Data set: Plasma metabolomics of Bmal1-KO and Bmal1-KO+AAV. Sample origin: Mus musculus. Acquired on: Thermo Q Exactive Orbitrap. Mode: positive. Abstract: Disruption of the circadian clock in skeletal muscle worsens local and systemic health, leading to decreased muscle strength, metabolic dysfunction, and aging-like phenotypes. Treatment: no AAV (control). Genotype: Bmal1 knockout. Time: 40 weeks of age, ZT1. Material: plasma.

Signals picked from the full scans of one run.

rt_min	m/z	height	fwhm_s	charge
13.23	283.657	2.4e5	3	1
13.23	296.159	1.8e5	2	2
13.24	84.064	2.7e5	14	-
13.24	299.632	2.1e5	3	-
13.24	239.127	1.8e5	3	-
13.24	563.312	1.6e5	2	2
13.24	284.159	1.1e5	2	-
13.25	288.651	1.1e5	1	-
13.25	280.663	1.0e5	1	-
13.25	502.333	3.5e5	2	-
13.25	551.311	3.0e5	3	-
13.26	104.103	1.2e5	4	-
13.26	289.631	1.1e5	5	-
13.26	81.521	2.1e5	1	-
13.27	539.310	4.9e5	4	1
13.27	520.013	3.8e5	1	1
13.27	184.073	2.8e5	4	-
13.27	551.811	1.4e5	2	-
13.27	280.148	7.8e5	5	2
13.27	272.159	2.8e5	5	-
13.27	288.633	2.6e5	5	-
13.27	288.651	1.6e5	3	-
13.27	531.826	1.2e5	4	-
13.28	547.299	1.2e5	3	-
13.28	539.811	2.8e5	4	2
13.28	271.657	6.9e5	5	-
13.28	289.132	1.6e5	5	-
13.28	272.657	1.5e5	3	-
13.28	287.129	1.3e5	4	-
13.29	287.632	5.5e5	5	2
13.29	503.322	1.1e5	2	-
13.29	249.148	1.1e5	3	-
13.29	431.315	2.3e5	3	1
13.29	531.321	1.8e5	4	-
13.30	81.521	1.9e5	3	-
13.32	81.521	2.1e5	1	-
13.33	559.298	1.2e5	9	-
13.34	253.179	2.3e5	5	1
13.34	504.307	1.4e5	3	1
13.35	558.294	3.7e5	6	-
13.35	610.306	1.3e5	4	1
13.35	571.357	1.4e5	3	-
13.35	135.101	1.4e5	25	-
13.36	81.521	2.6e5	3	-
13.37	99.531	7.7e5	24	-
13.37	528.307	3.9e5	3	1
13.37	454.291	7.3e5	3	1
13.38	258.278	2.0e5	3	1
13.38	370.294	2.0e5	3	1
13.38	255.231	1.5e5	3	1
13.39	111.519	2.4e5	24	-
13.39	90.526	9.1e5	24	-
13.40	193.122	1.4e5	4	-
13.40	129.054	4.2e5	3	1
13.40	147.065	3.5e5	3	1
13.40	111.044	2.0e5	3	-
13.40	528.409	1.3e5	3	1
13.40	241.179	1.1e5	4	1
13.40	259.190	5.2e5	3	1
13.40	281.172	1.6e5	3	1
13.41	211.109	1.7e5	3	-
13.41	267.171	4.5e5	3	1
13.41	98.984	1.0e5	3	-
13.42	124.087	6.0e5	13	-
13.42	122.547	3.8e5	22	-
13.42	81.521	2.6e5	4	-
13.42	102.536	2.3e5	13	-
13.42	125.986	2.1e5	23	-
13.42	95.044	1.7e5	24	-
13.42	94.546	1.3e5	23	-
13.42	89.507	1.1e5	12	-
13.42	140.068	9.7e5	9	-
13.42	508.339	6.9e5	5	1
13.42	269.258	5.3e5	4	1
13.42	151.035	1.7e5	22	-
13.42	530.320	1.3e5	5	-
13.42	131.533	1.0e5	8	-
13.44	88.076	1.4e5	23	-
13.44	156.042	1.9e5	8	-
13.45	167.012	3.6e5	22	-
13.46	484.383	1.3e5	3	1
13.46	81.521	2.6e5	2	-
13.46	506.359	1.7e5	4	1
13.48	592.336	3.4e5	3	1
13.48	528.307	1.0e5	3	1
13.49	143.143	1.0e5	7	-
13.49	504.307	5.2e5	3	1
13.49	81.521	2.7e5	3	-
13.50	227.200	2.9e5	16	1
13.50	200.200	2.0e5	3	1
13.51	97.076	1.1e5	25	-
13.51	440.357	1.4e5	3	1
13.51	247.166	1.4e5	25	-
13.52	82.537	2.4e5	1	-
13.52	586.308	1.4e5	6	1
13.52	123.080	1.3e5	24	-
13.52	178.567	1.2e5	3	-
13.53	149.059	2.7e5	3	1
13.53	121.028	1.3e5	3	-
13.53	280.171	2.6e5	4	1
13.54	267.646	3.7e5	3	2
13.54	296.145	2.1e5	3	2
13.54	184.073	6.7e5	4	1
13.54	991.670	6.1e5	2	1
13.54	288.159	5.1e5	4	2
13.54	81.521	2.3e5	5	-
13.54	280.672	1.3e5	4	-
13.54	111.541	1.1e5	25	-
13.55	534.294	3.3e5	5	-
13.55	949.623	1.6e5	2	1
13.55	478.326	1.3e5	2	-
13.56	476.274	2.7e5	3	1
13.56	396.330	1.1e5	3	1
13.57	267.136	1.1e5	3	-
13.58	480.307	6.3e5	3	1
13.59	247.226	1.6e5	3	1
13.60	269.209	1.1e5	6	1
13.60	528.307	3.3e5	3	1
13.61	89.507	1.2e5	8	-
13.61	292.654	2.9e5	4	1
13.62	211.169	2.8e5	5	1
13.62	84.081	1.9e5	9	-
13.62	584.309	1.9e5	3	1
13.62	806.567	1.2e5	24	-
13.62	300.289	1.7e5	3	1
13.62	784.582	1.4e5	24	-
13.62	780.549	1.1e5	20	-
13.63	240.231	1.0e5	8	1
13.63	279.231	8.1e5	3	1
13.63	82.538	3.2e5	10	-
13.63	352.305	1.6e5	3	-
13.63	167.143	1.6e5	7	-
13.63	105.110	1.4e5	7	-
13.63	417.335	1.0e5	3	1
13.65	110.522	1.1e5	22	-
13.65	182.985	1.5e5	23	-
13.65	140.068	8.3e5	6	1
13.65	149.023	5.0e5	3	1
13.65	279.158	3.4e5	4	1
13.65	167.033	2.6e5	3	1
13.65	156.042	1.3e5	5	-
13.66	124.087	6.0e5	5	-
13.66	125.071	1.5e5	22	-
13.66	109.522	1.3e5	24	-
13.67	337.103	1.5e5	2	1
13.67	149.059	2.4e5	3	1
13.67	291.252	1.1e5	3	1
13.68	308.279	1.1e5	2	1
13.68	197.189	2.0e5	4	1
13.68	99.512	1.4e5	24	-
13.68	225.148	1.2e5	3	-
13.69	90.526	5.7e5	3	-
13.70	297.165	3.6e5	5	-
13.70	306.151	1.1e5	6	2
13.71	507.321	2.3e5	5	-
13.71	200.172	1.9e5	5	-
13.71	280.171	1.7e5	5	-
13.71	297.646	1.1e5	4	-
13.71	267.646	7.4e5	5	2
13.71	181.158	4.5e5	4	-
13.71	478.329	3.1e5	3	1
13.71	523.298	2.4e5	4	-
13.71	524.298	1.9e5	4	2
13.72	296.145	8.1e5	6	-
13.72	399.249	8.0e5	3	-
13.72	300.683	1.9e5	5	1
13.72	522.796	1.2e5	3	-
13.72	184.073	4.1e5	5	-
13.72	515.814	3.7e5	4	-
13.72	289.678	2.6e5	5	-
13.72	507.821	1.7e5	4	-
13.72	290.176	1.4e5	5	-
13.72	280.672	1.2e5	2	2
13.72	762.974	1.2e5	4	-
13.72	317.660	1.1e5	3	-
13.72	124.211	1.1e5	3	-
13.72	276.651	5.1e5	5	2
13.72	297.667	1.4e5	3	-
13.72	104.103	1.1e5	4	-
13.73	400.251	1.7e5	3	-
13.73	288.159	8.7e5	6	2
13.73	289.176	6.0e5	6	-
13.73	515.310	5.8e5	5	-
13.74	296.647	2.4e5	6	2
13.74	523.797	1.5e5	5	-
13.74	976.645	1.4e5	3	-
13.74	440.314	1.3e5	3	-
13.75	479.333	1.1e5	1	-
13.76	975.636	2.5e5	3	-
13.76	280.654	1.1e5	4	-
13.77	220.182	1.0e5	39	-
13.77	89.507	1.3e5	2	-
13.77	478.326	1.2e5	1	-
13.78	765.983	1.0e5	3	2
13.78	253.179	1.7e5	5	1
13.80	99.531	6.2e5	33	-
13.80	299.257	1.9e5	3	-
13.80	81.521	1.7e5	1	-
13.80	281.246	4.4e5	3	1
13.81	534.294	3.6e5	7	1
13.81	586.307	1.4e5	5	1
13.81	240.231	1.1e5	8	-
13.82	90.526	6.1e5	45	-
13.82	89.507	1.5e5	6	-
13.82	542.320	1.1e5	5	1
13.84	780.549	1.2e5	5	1
13.84	540.364	5.5e5	3	1
13.84	125.986	1.6e5	8	-
13.84	568.337	1.3e5	5	-
13.84	530.322	1.3e5	3	1
13.84	596.371	1.2e5	3	1
13.85	140.068	4.2e5	5	1
13.85	94.045	8.8e5	54	-
13.85	81.521	2.0e5	4	-
13.85	110.522	1.4e5	12	-
13.85	95.044	1.3e5	49	-
13.85	239.163	3.4e5	3	1
13.85	84.081	2.0e5	68	-
13.85	105.110	1.3e5	6	-
13.87	263.236	1.0e5	3	1
13.88	255.231	2.0e5	3	1
13.88	279.231	1.6e5	3	1
13.88	279.101	3.1e5	3	1
13.90	805.006	1.0e5	4	-
13.90	289.641	1.9e5	5	-
13.90	272.664	1.1e5	4	-
13.91	541.328	1.7e5	4	2
13.91	81.521	1.5e5	3	-
13.91	302.184	1.5e5	4	2
13.91	280.654	9.1e5	5	2
13.91	522.669	1.4e5	1	1
13.91	289.659	2.4e5	4	2
13.92	288.640	6.2e5	5	2
13.92	84.064	3.1e5	16	-
13.92	301.167	1.5e5	4	2
13.92	549.311	1.1e5	4	2
13.94	84.064	3.0e5	7	-
13.94	560.310	3.1e5	8	1
13.95	89.507	1.6e5	4	-
13.96	327.231	2.5e5	3	1
13.96	302.304	1.4e5	3	1
13.97	249.086	1.1e5	3	-
13.97	205.097	1.1e5	3	-
13.98	572.369	7.4e5	3	1
13.98	82.538	2.7e5	35	-
13.98	594.351	1.1e5	4	1
13.99	122.547	3.2e5	28	-
13.99	102.536	1.6e5	46	-
13.99	167.012	2.3e5	43	-
13.99	504.341	2.1e5	4	1
13.99	119.090	1.9e5	53	-
13.99	105.110	1.4e5	23	-
14.01	506.323	2.2e5	3	1
14.01	389.110	2.1e5	3	1
14.01	371.100	1.6e5	3	1
14.01	151.035	1.4e5	43	-
14.01	411.092	1.2e5	3	1
14.01	297.081	1.0e5	3	1
14.02	548.370	4.7e5	4	1
14.03	151.075	6.3e5	3	1
14.03	266.210	1.4e5	3	1
14.03	137.096	1.0e5	5	-
14.03	259.109	1.3e5	3	1
14.03	252.195	1.2e5	3	-
14.03	137.059	1.0e5	5	-
14.03	209.153	2.3e5	3	1
14.03	81.521	2.0e5	30	-
14.03	284.161	1.6e5	3	1
14.04	89.507	2.2e5	11	-
14.04	241.215	1.9e5	21	1
14.05	258.242	1.0e5	5	1
14.07	94.546	1.1e5	44	-
14.08	600.466	1.7e5	9	1
14.08	468.307	1.3e5	3	1
14.08	237.184	1.5e5	3	-
14.08	211.169	1.1e5	63	-
14.13	360.216	1.5e5	3	1
14.14	556.440	3.7e5	10	1
14.16	511.357	2.9e5	4	1
14.17	508.375	9.2e5	4	1
14.17	532.335	1.6e5	4	1
14.17	530.357	1.3e5	4	1
14.17	570.351	7.0e5	3	1
14.17	372.309	2.2e5	3	1
14.18	327.077	1.5e5	3	1
14.19	89.507	2.5e5	4	-
14.20	512.414	6.4e5	10	1
14.22	89.507	2.6e5	2	-
14.24	249.184	2.5e5	3	1
14.24	261.241	1.9e5	3	1
14.24	283.224	1.1e5	3	1
14.25	295.226	1.3e5	4	1
14.27	468.388	8.7e5	4	1
14.27	532.336	7.6e5	4	1
14.28	89.507	2.9e5	3	-
14.30	221.117	5.8e5	3	1
14.30	277.179	2.1e5	3	1
14.30	89.507	3.2e5	2	-
14.30	242.283	1.3e5	6	-
14.32	195.174	1.7e5	6	-
14.33	424.362	9.7e5	4	1
14.33	213.184	5.3e5	6	1
14.33	429.317	1.2e5	3	1
14.33	407.335	1.1e5	4	1
14.35	89.507	3.1e5	4	-
14.36	259.190	1.8e5	3	1
14.36	90.507	1.1e5	27	-
14.37	185.117	1.4e5	28	-
14.38	297.241	1.3e5	4	1
14.39	89.507	2.9e5	1	-
14.39	163.075	1.3e5	5	-
14.41	219.174	7.6e5	4	1
14.41	380.336	8.9e5	4	1
14.41	195.122	2.1e5	11	1
14.41	261.242	1.5e5	3	1
14.41	482.323	4.9e5	3	1
14.41	363.309	2.9e5	4	1
14.42	536.369	1.9e5	5	1
14.42	398.323	1.2e5	3	1
14.43	281.258	1.1e5	3	1
14.45	269.246	2.1e5	3	1
14.49	336.309	4.3e5	4	1
14.49	151.096	4.1e5	11	-
14.50	279.231	1.0e5	3	1
14.51	89.507	4.3e5	7	-
14.51	81.521	1.5e5	14	-
14.51	90.507	1.2e5	9	-
14.56	255.231	1.4e5	31	1
14.57	227.200	5.8e5	5	1
14.58	156.042	1.5e5	38	-
14.60	297.241	1.4e5	11	1
14.60	107.070	1.5e5	5	-
14.62	614.482	1.3e5	5	1
14.62	504.305	2.4e5	3	1
14.62	512.414	1.5e5	3	1
14.62	289.138	1.1e5	3	2
14.62	353.267	2.8e5	3	1
14.64	277.179	2.4e5	3	1
14.64	273.184	1.0e5	3	1
14.66	324.288	1.4e5	3	1
14.67	570.456	3.1e5	5	-
14.67	184.073	2.0e5	5	-
14.67	562.325	1.8e5	5	1
14.67	310.161	3.1e5	5	2
14.68	89.507	5.7e5	5	-
14.68	319.283	2.1e5	7	-
14.70	468.388	1.7e5	3	1
14.70	330.335	4.6e5	4	1
14.70	360.179	1.7e5	6	1
14.70	163.075	7.7e5	7	1
14.70	343.153	4.7e5	7	1
14.70	808.580	2.9e5	30	-
14.70	780.549	2.7e5	41	1
14.70	365.134	1.8e5	7	1
14.71	448.341	2.1e5	3	1
14.72	809.584	1.3e5	30	-
14.72	508.339	2.3e5	3	1
14.73	526.430	6.0e5	5	-
14.73	89.507	5.8e5	3	-
14.74	527.433	1.9e5	5	-
14.75	90.507	1.5e5	14	-
14.77	353.267	2.2e5	3	1
14.77	100.510	1.1e5	31	-
14.77	424.363	1.7e5	3	1
14.78	89.507	6.1e5	3	-
14.78	730.535	1.7e5	5	1
14.78	156.042	1.5e5	6	-
14.78	835.600	2.4e5	7	1
14.78	810.598	7.5e5	11	1
14.78	784.582	6.7e5	9	1
14.78	550.385	5.4e5	4	1
14.78	806.566	3.0e5	17	1
14.78	97.515	1.6e5	29	-
14.78	223.096	1.3e5	4	-
14.79	812.611	3.9e5	8	1
14.79	782.564	1.8e5	35	-
14.79	600.401	1.1e5	3	1
14.79	834.598	4.6e5	8	-
14.79	734.567	1.5e5	12	1
14.79	757.555	1.2e5	5	-
14.79	813.682	1.0e5	9	1
14.80	206.166	1.2e5	3	-
14.80	228.194	1.2e5	33	-
14.80	91.054	2.3e5	1	-
14.80	165.091	2.1e5	5	-
14.80	335.124	1.8e5	2	-
14.80	90.507	1.7e5	3	-
14.81	190.049	1.6e5	4	-
14.81	442.406	2.1e5	22	-
14.81	614.340	1.1e5	2	-
14.81	424.340	7.9e5	3	1
14.81	301.140	4.3e5	4	1
14.81	91.054	2.8e5	1	-
14.82	89.507	5.8e5	2	-
14.82	336.326	2.0e5	5	-
14.82	90.507	1.6e5	2	-
14.82	228.231	1.1e5	5	-
14.83	275.257	3.2e5	3	1
14.84	468.343	2.4e5	3	-
14.84	543.343	1.3e5	4	-
